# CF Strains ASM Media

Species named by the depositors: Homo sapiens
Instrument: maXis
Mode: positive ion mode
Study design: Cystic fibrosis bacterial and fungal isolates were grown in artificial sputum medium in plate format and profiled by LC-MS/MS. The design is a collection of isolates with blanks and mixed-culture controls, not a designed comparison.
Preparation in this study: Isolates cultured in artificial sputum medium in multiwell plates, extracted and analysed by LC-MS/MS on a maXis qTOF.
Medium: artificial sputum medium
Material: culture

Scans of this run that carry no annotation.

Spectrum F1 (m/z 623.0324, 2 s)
123.9984;17
247.9371;26
270.9858;18
294.0512;18
309.9478;18
331.9534;26
373.9677;14
393.9667;34
415.9684;14
455.9836;30
475.9950;38
477.9915;48
495.9967;26
540.0100;100
541.9896;16
558.0203;26
558.7755;19
623.0334;100

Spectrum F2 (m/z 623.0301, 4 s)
125.9908;12
186.0181;13
265.9402;12
292.9274;12
331.9534;13
340.7964;12
372.9438;12
373.9636;17
413.9749;12
415.9705;14
455.9883;17
475.9918;18
477.9859;30
540.0049;96
542.4596;13
558.0120;12
574.6037;13
623.0314;100

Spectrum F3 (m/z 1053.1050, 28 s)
132.0993;6
185.0753;6
204.0885;12
220.0348;18
322.0509;6
715.2936;5
922.0095;100
922.1400;7
923.0021;33
924.0217;6

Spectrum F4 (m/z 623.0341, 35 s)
152.0587;28
186.0018;29
210.0558;26
298.9940;27
351.9614;30
353.9546;30
391.9847;31
393.9698;57
415.9733;42
455.9900;73
456.9819;29
458.0856;27
475.9945;45
477.9938;29
535.0635;30
540.0052;100
558.0259;58
623.0341;99

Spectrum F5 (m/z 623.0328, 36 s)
95.9778;19
152.0580;17
160.0252;21
225.9906;24
291.9413;38
309.9469;20
331.9582;29
415.9662;18
455.9857;32
475.9840;26
477.9876;47
503.9893;20
540.0086;100
541.0081;16
558.0164;76
599.0641;21
603.2166;20
623.0315;71

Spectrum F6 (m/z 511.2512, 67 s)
110.0706;20
127.0881;100
129.1017;17
136.0623;25
145.0953;13
152.0572;19
155.0815;61
183.1174;14
187.1073;18
189.0855;15
204.1067;21
226.1542;31
236.1397;14
283.1759;15
286.1386;33
357.1746;20
455.2354;19
511.2562;16

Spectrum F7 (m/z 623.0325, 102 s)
174.0651;17
270.9829;16
333.9492;23
351.9462;30
374.9501;16
391.9752;28
393.9689;27
413.9757;21
416.9501;19
455.9923;22
476.0022;21
476.9659;18
477.9885;28
495.9903;16
540.0054;100
540.9962;31
558.0188;38
623.0298;59

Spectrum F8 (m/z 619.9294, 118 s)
167.9436;36
168.0106;30
292.9236;29
328.8515;29
371.9580;31
394.9717;30
395.9613;54
411.9736;37
415.9668;28
420.0038;34
446.4431;35
455.9919;38
456.9795;38
475.9942;39
477.9852;57
540.0057;100
558.0059;54
558.0475;31

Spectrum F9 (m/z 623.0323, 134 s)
115.9918;17
125.0131;18
247.9463;16
274.9293;18
280.3313;17
289.9545;17
311.0047;16
351.9564;31
391.9673;22
393.9704;32
413.9672;22
454.9932;15
475.9934;18
477.9917;16
531.9822;16
540.0065;100
558.0172;40
623.0343;85

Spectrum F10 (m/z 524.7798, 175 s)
86.0989;17
127.0886;15
143.1176;20
155.0824;16
156.0833;18
201.1226;16
212.1148;16
217.1341;15
244.1300;16
245.1164;30
286.1355;16
310.1710;18
342.1659;100
342.2316;15
357.1778;38
458.1746;15
502.3263;15
523.1680;16

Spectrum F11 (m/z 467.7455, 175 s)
112.0966;11
113.0964;13
141.1068;11
143.0862;11
169.1335;38
173.1299;16
187.1088;16
189.0887;13
197.1301;55
239.1226;13
244.1276;20
268.1652;15
269.1648;15
282.1846;11
286.1755;100
297.2056;10
357.2165;18
456.2555;11

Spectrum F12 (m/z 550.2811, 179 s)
86.0667;31
120.0798;26
136.0790;44
155.0844;66
185.1315;35
203.1035;100
204.1075;74
215.0576;24
229.1214;27
229.1602;34
286.1346;30
311.1483;33
348.1934;26
386.1877;26
396.1869;31
422.2327;24
486.2575;25
548.3007;31

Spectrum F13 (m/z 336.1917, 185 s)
85.0427;15
93.0464;15
110.0743;28
112.0777;15
119.0508;14
120.0834;100
121.0840;26
130.0843;14
136.0735;13
139.0912;13
143.0807;13
171.1117;13
181.0710;13
213.0975;14
244.1332;17
246.1375;19
258.1245;14
295.6828;19

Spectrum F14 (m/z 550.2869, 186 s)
120.0811;14
128.0810;13
136.0779;96
147.0822;15
155.0924;23
157.1363;16
159.0811;13
185.1301;18
197.1293;20
203.1031;100
204.1077;18
211.1461;20
244.1292;28
261.1202;17
272.0889;15
366.1607;17
464.6605;16
494.2681;19

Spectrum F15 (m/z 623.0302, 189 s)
120.0841;19
139.0834;19
149.1085;19
169.1333;18
183.1121;21
189.1269;20
217.0825;20
226.1147;24
239.1519;22
258.1186;22
283.1429;19
330.1685;24
442.2487;20
475.9878;22
477.9875;34
540.0057;100
558.0114;22
623.0294;69

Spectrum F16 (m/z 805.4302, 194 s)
185.1651;40
217.0812;16
244.9541;16
261.1195;15
320.1917;15
359.1897;20
375.1522;21
429.2336;29
444.2082;17
460.2432;22
478.2466;37
587.3044;24
593.2781;26
656.3169;25
787.4176;32
788.4319;16
802.4105;15
805.4294;100

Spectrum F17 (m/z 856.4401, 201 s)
264.1311;14
274.1487;13
280.9441;15
284.1248;17
343.1732;15
369.2140;16
397.2056;37
405.2222;15
452.2921;13
459.2007;13
496.2677;17
611.3279;17
643.3317;100
644.3288;22
709.3872;17
711.3973;13
779.1425;14
856.4349;41

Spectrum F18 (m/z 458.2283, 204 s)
84.0830;17
91.0591;16
112.0755;15
136.0775;100
155.0811;15
155.1147;15
171.0804;14
184.1492;14
188.1959;18
201.1242;22
205.1296;19
215.1364;15
229.1546;71
251.1524;17
312.1591;16
315.1903;14
362.1399;14
421.2718;14

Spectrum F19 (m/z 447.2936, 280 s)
106.0701;18
115.0772;16
123.1155;16
124.9930;19
128.9823;14
154.9587;17
169.1358;14
170.0651;13
208.9334;15
213.0856;13
255.1689;12
261.1638;12
303.0804;14
318.1757;13
325.9990;15
346.8850;15
347.1146;16
447.2906;100

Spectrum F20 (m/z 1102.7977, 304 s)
263.1015;5
462.3326;7
480.9727;6
482.9413;6
500.9640;7
540.9123;28
542.9114;15
543.9191;16
550.8575;6
560.8994;41
560.9966;7
561.9008;20
562.8973;100
563.8962;29
564.8948;60
565.9005;15
842.6993;8
969.9255;6

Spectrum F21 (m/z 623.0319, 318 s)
122.0042;16
126.0553;16
185.1080;19
190.0027;15
193.9743;16
287.9482;24
288.9736;15
351.9597;19
367.2455;17
395.9689;16
413.9739;23
455.9864;20
475.9881;22
477.9873;24
540.0022;100
558.0202;33
602.1087;17
623.0375;71

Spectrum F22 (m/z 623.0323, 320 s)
149.0988;30
204.0860;30
235.0930;28
245.9408;31
333.9501;28
374.9653;31
393.9761;30
395.9718;39
414.9876;32
457.9819;29
477.9937;40
478.9749;41
502.1211;28
540.0024;88
540.0774;34
541.0219;28
558.0131;66
623.0319;100

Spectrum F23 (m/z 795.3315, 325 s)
105.0728;8
107.9642;6
133.0644;10
136.0782;8
136.9747;5
176.0588;6
246.0439;6
304.1061;7
340.1912;6
409.1612;100
410.1656;39
411.1684;13
469.1624;6
529.3038;6
554.2549;6
563.2530;6
616.3230;6
692.2609;6

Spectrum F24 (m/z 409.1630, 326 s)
109.0637;9
136.1129;6
145.9410;7
148.0377;8
158.1024;8
170.1198;8
182.9455;7
183.1150;7
212.9611;8
226.0207;10
229.1273;7
233.8119;12
247.2270;8
263.0242;7
280.1151;6
281.9780;8
371.1570;7
409.1627;100

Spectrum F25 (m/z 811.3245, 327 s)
80.9503;16
159.0987;13
240.0998;12
318.1477;12
385.0170;14
409.1627;100
410.1624;34
411.1678;14
425.1542;46
425.2594;13
426.1469;21
426.1562;18
427.1556;15
468.2456;15
470.7567;15
545.9094;16
551.5367;14
748.0975;15

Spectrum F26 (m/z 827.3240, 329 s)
119.0494;10
176.0612;9
184.0844;11
228.0541;10
243.1338;9
313.1466;7
402.2103;6
410.1707;6
425.1579;100
426.1585;31
427.1568;9
428.1620;8
566.3749;7
611.3577;6
692.9609;7
718.9879;7
742.8701;7
749.3857;7

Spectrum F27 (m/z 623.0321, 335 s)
119.0951;16
120.9899;14
151.0079;15
178.9560;15
256.8867;17
274.9392;14
286.0044;15
295.0096;16
325.0704;16
329.9570;18
393.9652;20
413.9711;21
455.9902;20
477.9884;28
540.0028;39
558.0116;25
621.4214;100
623.0311;72

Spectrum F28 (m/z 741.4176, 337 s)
213.1872;7
243.1338;6
251.9877;6
275.9055;6
289.1019;7
355.2509;15
409.1629;100
409.2356;9
410.1646;42
411.1666;12
413.8788;6
442.9386;6
479.1082;7
593.4915;7
596.8716;9
660.2742;8
669.3821;6
701.0586;7

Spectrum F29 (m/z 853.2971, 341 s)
130.9995;6
177.8515;7
199.0878;7
202.1116;6
409.1633;100
410.1668;35
417.2343;6
445.1464;10
456.2406;8
462.1038;6
465.0960;6
467.1186;19
468.1299;6
469.1271;6
469.1991;6
542.8991;7
683.0808;7
817.4604;6

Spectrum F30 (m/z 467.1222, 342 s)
118.0820;11
136.1106;9
179.0837;8
200.9462;9
224.0109;7
226.9779;8
235.1237;8
244.1206;8
308.0322;9
361.1873;13
379.7112;10
409.1597;100
409.3300;9
410.1624;15
411.1638;8
417.2546;9
417.7542;8
432.2566;8

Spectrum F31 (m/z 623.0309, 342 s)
86.1000;37
110.0728;33
124.1079;35
138.1240;29
236.1306;33
248.9866;34
329.9557;35
409.1678;47
410.1666;70
413.9820;35
476.0094;29
477.9912;42
540.0063;81
540.9927;32
558.0125;31
559.0242;50
621.4357;33
623.0339;100

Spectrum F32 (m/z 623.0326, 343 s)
110.0748;33
125.9883;32
245.1557;34
310.7626;37
393.9745;63
395.9704;31
409.1639;79
413.9674;35
467.0758;31
475.9956;38
477.9860;57
490.6858;39
540.0022;91
558.0228;94
569.3544;31
620.1871;35
621.4114;37
623.0355;100

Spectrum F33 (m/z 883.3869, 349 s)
133.0697;7
142.9045;7
261.0737;7
262.9109;7
267.1924;10
271.7870;10
297.1533;8
375.2537;8
412.1817;6
452.1688;10
453.1862;100
453.2701;10
454.1913;40
479.1601;7
550.1384;6
582.0215;7
636.8563;7
807.4193;7

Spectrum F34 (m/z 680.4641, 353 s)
176.1166;37
178.9718;53
211.0390;41
257.1127;39
265.0880;37
294.1803;41
327.0263;47
333.2058;37
346.8740;44
409.1447;39
534.7224;37
553.0052;41
569.2073;40
611.2446;37
619.8754;43
630.6315;38
674.6227;41
680.4587;100

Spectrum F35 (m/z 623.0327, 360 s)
101.9972;19
103.0054;21
229.9855;20
280.1914;19
353.9601;28
354.9394;20
365.0090;21
393.9644;23
404.1982;20
409.1764;33
423.1424;23
428.3802;21
457.9729;21
475.9903;21
477.0525;20
477.9850;39
540.0065;100
623.0276;99

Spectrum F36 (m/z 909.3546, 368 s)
103.8848;9
242.1491;10
245.0717;9
284.1951;14
437.1217;11
437.1951;100
438.1949;27
438.2718;8
453.2095;8
489.1260;10
491.1340;10
492.1577;10
493.1277;8
495.1475;26
497.2199;8
622.1243;9
730.1279;8
866.0087;9

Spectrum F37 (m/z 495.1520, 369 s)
168.1806;10
171.0360;10
176.1403;13
184.0709;11
222.0365;10
293.0665;12
303.1411;11
323.1484;15
346.1561;13
360.2733;11
435.8509;9
437.1931;100
437.2547;13
438.1999;48
439.1932;18
453.1587;14
471.1832;11
479.2300;10

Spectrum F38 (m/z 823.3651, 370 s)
125.0017;6
142.9425;5
164.9276;11
278.1053;5
281.1367;4
383.2122;4
410.1701;4
432.2349;6
437.1922;100
438.1989;20
503.4887;5
526.2837;4
595.3177;6
599.0143;5
602.0394;4
612.3845;4
653.0554;5
661.8935;6

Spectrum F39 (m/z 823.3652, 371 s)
129.1041;6
136.0801;6
184.0706;7
213.0128;6
264.2693;6
334.7819;6
348.9646;6
354.1415;7
408.2380;11
409.1666;7
436.0577;8
437.1940;100
438.1989;30
474.1948;6
590.7576;6
689.1660;7
818.9938;8
820.9406;6

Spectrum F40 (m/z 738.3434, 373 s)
123.1199;6
140.0673;5
190.9655;6
214.0093;6
259.1471;4
280.1613;4
305.2680;5
357.1410;5
376.0052;5
382.9637;4
422.4188;5
437.1927;100
437.2796;5
438.1897;27
439.2019;14
454.8825;4
498.0845;4
585.9656;4

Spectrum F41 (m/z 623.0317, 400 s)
131.9590;23
143.0140;24
225.0323;23
244.9131;24
274.8961;23
310.0097;23
311.9440;26
352.9386;23
353.9567;31
354.9356;24
393.9642;24
456.0004;34
477.9871;33
498.2791;26
539.1998;26
540.0052;100
558.0128;64
623.0283;87

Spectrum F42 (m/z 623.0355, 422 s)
101.0637;39
120.0819;30
185.0432;37
210.1104;48
222.8905;39
236.2344;30
237.1059;34
267.1960;32
279.0215;35
329.9555;37
341.3137;91
418.8233;41
535.7621;35
540.0055;93
550.3442;32
558.0216;45
561.0326;32
623.0319;100

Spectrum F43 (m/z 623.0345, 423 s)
176.9928;22
204.9871;24
246.9299;29
283.0223;67
291.9387;29
341.3056;52
357.0556;24
435.9837;22
443.2536;81
461.2608;53
474.2908;25
475.9936;22
477.9966;45
540.0045;96
558.0216;34
589.8264;22
621.3631;23
623.0325;100

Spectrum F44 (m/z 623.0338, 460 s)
106.0497;27
133.0918;24
222.8075;30
264.2667;23
321.2472;29
323.2451;29
333.9794;24
366.3243;23
387.7950;28
393.9712;27
403.8947;29
457.9899;26
477.9872;38
540.0071;49
541.0065;27
620.4389;32
621.4226;27
623.0247;100

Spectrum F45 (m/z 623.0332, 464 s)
184.0831;20
242.2794;18
270.0175;19
281.1675;20
311.1697;20
325.2391;19
326.7644;19
413.9711;19
475.9770;24
476.0550;21
540.0060;64
559.0292;20
573.3702;19
602.0265;29
603.1293;19
619.4396;25
620.4443;28
623.0350;100

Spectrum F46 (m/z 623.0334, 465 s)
87.0452;40
98.9865;37
178.1090;39
184.0714;45
194.9754;34
271.9353;36
351.2833;35
357.2057;34
371.9698;35
389.0925;33
393.9724;49
477.9771;61
484.3733;34
540.0078;35
620.4464;41
621.1693;38
621.4348;46
623.0284;100

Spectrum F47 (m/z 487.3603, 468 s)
128.0630;12
162.1040;9
184.0792;9
214.0038;8
227.1367;11
239.0875;7
248.8738;7
287.2766;7
328.1708;9
339.4179;10
340.3157;10
343.2115;8
371.1570;7
412.7719;9
427.2745;7
445.2766;11
485.3991;7
487.3584;100

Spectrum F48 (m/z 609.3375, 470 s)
86.0962;11
104.1097;10
155.1071;8
173.0253;8
184.0690;22
186.0720;9
286.3067;8
296.3321;7
308.9920;7
311.2919;8
312.2571;8
321.2496;15
367.1920;8
461.2513;8
467.3635;8
483.2985;8
497.5123;8
609.3368;100

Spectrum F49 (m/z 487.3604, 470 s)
95.0917;10
121.1100;9
135.0085;10
153.0911;10
178.0130;9
217.8738;7
218.0646;12
256.9247;11
322.2377;7
335.2044;7
343.1447;7
343.2405;9
395.0386;11
395.1611;11
459.8265;6
477.6950;6
485.2845;8
487.3602;100

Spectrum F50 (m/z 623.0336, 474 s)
81.9874;27
146.0011;33
166.0814;27
184.0712;30
220.1689;41
221.0753;29
290.9236;28
321.2471;50
331.9593;54
332.9524;29
344.2252;31
439.4155;80
453.4261;31
455.9901;45
540.0059;87
619.4271;38
620.4285;33
623.0400;100

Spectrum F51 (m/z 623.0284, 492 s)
106.0517;29
129.1042;37
135.1219;36
151.0981;32
174.0938;28
200.1408;28
226.9687;30
281.2670;31
331.9514;30
336.1185;35
339.2233;30
393.9726;29
475.9909;33
477.9851;39
481.3907;29
539.9981;82
558.0046;33
623.0301;100

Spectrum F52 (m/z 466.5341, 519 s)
89.0643;22
117.0947;16
151.0957;17
170.0133;15
177.1707;15
201.1264;19
219.1021;16
227.1005;15
297.2157;15
305.3445;14
311.2946;28
326.3401;20
328.3217;14
368.3455;26
369.3556;17
412.3758;13
447.2287;14
466.5325;100

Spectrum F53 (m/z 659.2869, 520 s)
138.0585;5
166.0633;5
193.1585;6
291.8701;4
305.2023;4
325.2567;4
379.3432;5
518.3799;4
527.2246;4
551.3381;4
552.3467;4
581.2505;10
582.2316;5
582.2487;6
638.3141;6
640.3298;4
650.2404;4
659.2862;100

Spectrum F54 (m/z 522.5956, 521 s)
98.0630;12
98.9864;12
133.0941;20
155.0108;12
169.0842;12
210.1017;12
210.1277;13
237.1947;13
255.1596;13
264.2764;13
312.1661;15
342.9868;12
350.3035;18
425.3964;14
426.3831;14
484.2478;14
520.2507;15
522.5939;100

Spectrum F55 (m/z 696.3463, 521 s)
125.0975;10
172.0594;8
175.1315;9
218.9140;9
241.2407;9
247.0238;7
252.2720;7
272.9782;9
407.3416;7
525.1776;8
579.4355;8
581.2413;32
582.2447;12
637.3113;28
637.3763;9
638.3041;10
659.2874;100
660.3060;14

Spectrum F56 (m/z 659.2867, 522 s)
135.1174;7
140.0839;7
153.0937;7
239.0873;7
353.2861;7
375.3080;7
379.2928;7
495.2677;11
496.2720;6
525.1998;7
526.1843;7
582.2620;12
583.2432;7
607.3882;10
618.5945;7
638.2980;7
645.8934;7
659.2858;100

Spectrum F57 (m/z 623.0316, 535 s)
160.1183;22
184.0749;69
227.1037;22
264.2650;23
271.3157;26
273.1852;24
286.3138;24
290.1881;27
344.7562;24
354.1424;25
361.4254;22
393.9613;26
447.0190;30
450.7209;22
590.2277;24
605.4843;25
620.6285;24
623.0283;100

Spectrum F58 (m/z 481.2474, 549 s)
54.9611;11
97.1027;15
103.9031;9
202.1030;9
209.0169;8
265.1722;12
267.0952;12
275.0887;25
310.3459;13
336.2245;10
354.2395;12
390.3593;8
425.1846;17
426.2148;12
464.5491;12
465.5236;11
479.4046;10
481.2457;100

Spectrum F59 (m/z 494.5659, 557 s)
133.0874;5
147.1154;5
168.0728;6
184.0767;5
184.9502;5
186.9520;5
200.7859;5
242.2828;5
252.0388;5
258.0800;6
265.1436;6
270.2781;5
270.3118;9
386.0205;5
434.2639;6
452.3604;5
492.5609;6
494.5648;100

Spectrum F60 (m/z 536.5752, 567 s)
91.0552;13
127.1423;15
169.0531;21
174.1541;15
184.2058;15
239.1026;13
252.2749;13
256.2624;13
264.2675;28
279.2306;16
282.2834;13
283.2920;15
293.1073;13
299.3042;16
323.1484;13
495.2494;14
534.5081;16
536.5758;100

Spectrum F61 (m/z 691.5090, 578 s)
86.0980;15
87.0449;23
138.0770;12
171.1042;13
184.0741;19
211.1082;13
233.1523;12
242.2727;12
305.1708;12
335.2406;12
353.2331;17
397.2105;13
409.2473;14
483.3697;16
597.5220;13
689.4938;23
689.6859;12
691.5056;100

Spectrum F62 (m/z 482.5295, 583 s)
117.0731;13
192.0493;13
213.2683;11
214.2187;12
226.2519;12
254.2830;25
263.0495;12
268.2971;13
279.0809;11
309.9955;12
315.1440;11
324.2891;11
329.1685;11
356.2661;11
427.2491;15
437.3686;11
480.5511;100
482.5291;51

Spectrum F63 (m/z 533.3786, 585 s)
155.0106;12
204.0771;14
216.7629;15
249.0675;25
280.0345;15
282.2825;17
284.2938;29
295.9246;12
361.1929;42
417.2495;24
495.2995;100
495.3711;24
496.3094;21
530.8398;12
531.3936;18
531.4027;15
531.4189;15
533.3763;36

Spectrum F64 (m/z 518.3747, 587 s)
149.0286;8
214.1664;9
233.1798;8
249.0699;11
305.1306;16
305.1697;9
306.1312;9
341.2878;8
361.1929;100
362.1997;10
397.3693;9
400.3746;9
417.2559;47
418.2530;23
432.3678;9
473.3220;17
515.3591;15
516.3609;13

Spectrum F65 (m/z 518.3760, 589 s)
97.1048;22
105.0736;22
143.1116;25
145.1018;25
149.0213;19
162.9073;20
249.0620;33
302.2233;24
305.1305;37
350.1327;20
361.1918;100
362.1997;41
417.2590;83
418.2579;56
470.1704;21
474.3194;24
515.3541;40
516.3594;65

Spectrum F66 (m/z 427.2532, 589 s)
164.9865;48
179.0035;53
180.0027;24
180.9814;61
182.9946;24
194.9968;100
195.9988;32
197.0112;70
198.9915;39
210.9908;41
213.0054;34
214.9845;54
229.0003;77
233.0010;45
247.0632;29
265.0734;40
281.0673;24
427.2537;31

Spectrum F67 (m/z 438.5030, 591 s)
105.0693;15
121.9515;10
149.0265;13
201.9898;11
228.9735;15
236.9772;14
263.1786;11
270.3144;12
283.2641;11
313.1781;10
328.1559;14
331.3034;12
397.2423;11
419.1729;14
419.2339;13
422.4718;12
436.3613;18
438.5028;100

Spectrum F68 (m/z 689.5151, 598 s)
87.0431;10
88.0455;12
117.0903;12
124.9995;10
132.1096;12
183.2087;10
184.0792;16
252.2652;10
292.2976;10
309.2761;11
321.2320;10
340.3004;10
549.5089;10
686.4271;24
686.6508;20
687.3464;10
687.4452;13
689.5182;100

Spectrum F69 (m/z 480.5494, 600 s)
97.0654;7
98.9862;8
114.9407;9
140.0672;10
184.0754;9
202.1281;8
226.2473;8
233.0793;8
256.2649;14
258.2708;18
282.3145;12
282.3413;7
283.2606;9
286.3149;7
340.3883;9
375.2744;8
464.5174;14
480.5474;100

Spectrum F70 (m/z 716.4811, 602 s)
87.0443;18
117.0888;14
145.0886;14
184.0739;66
200.1226;32
203.1283;12
204.1341;16
222.1312;11
287.3098;9
301.1558;10
417.2418;14
531.3260;11
573.4922;13
575.5034;22
576.5046;11
577.5179;100
578.5168;26
579.5176;16

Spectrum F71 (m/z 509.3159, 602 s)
85.0995;18
97.1047;9
117.9611;10
151.1129;10
177.1258;9
190.1671;11
254.2853;19
256.2944;12
270.2787;11
270.3191;11
286.3216;9
314.1465;10
324.3575;9
336.7970;8
464.5106;10
468.5379;9
507.3534;9
509.3148;100

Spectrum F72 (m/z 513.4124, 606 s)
155.0091;7
200.1129;7
205.0954;7
228.2494;9
254.2806;6
257.2660;7
282.2182;7
283.3119;7
318.7860;7
323.1915;8
441.3105;8
469.3072;10
470.3123;6
472.3018;6
510.4135;7
510.5654;32
511.5694;11
513.4141;100

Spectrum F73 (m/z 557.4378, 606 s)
86.0963;14
103.0579;20
116.9485;14
163.1559;14
167.1435;13
246.8613;15
269.2763;13
283.1908;12
283.2878;16
304.9766;21
441.2461;12
457.4388;12
487.3322;15
515.3185;20
519.4032;12
536.5768;12
554.3761;13
557.4363;100

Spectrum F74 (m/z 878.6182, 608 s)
252.2717;27
264.2703;42
265.2745;18
270.8935;14
285.0001;14
305.9794;98
360.1790;14
450.0458;14
502.3174;14
518.4987;46
519.4967;43
536.4980;100
537.5048;29
538.5007;15
693.5948;14
698.5521;14
834.3930;14
861.6024;14
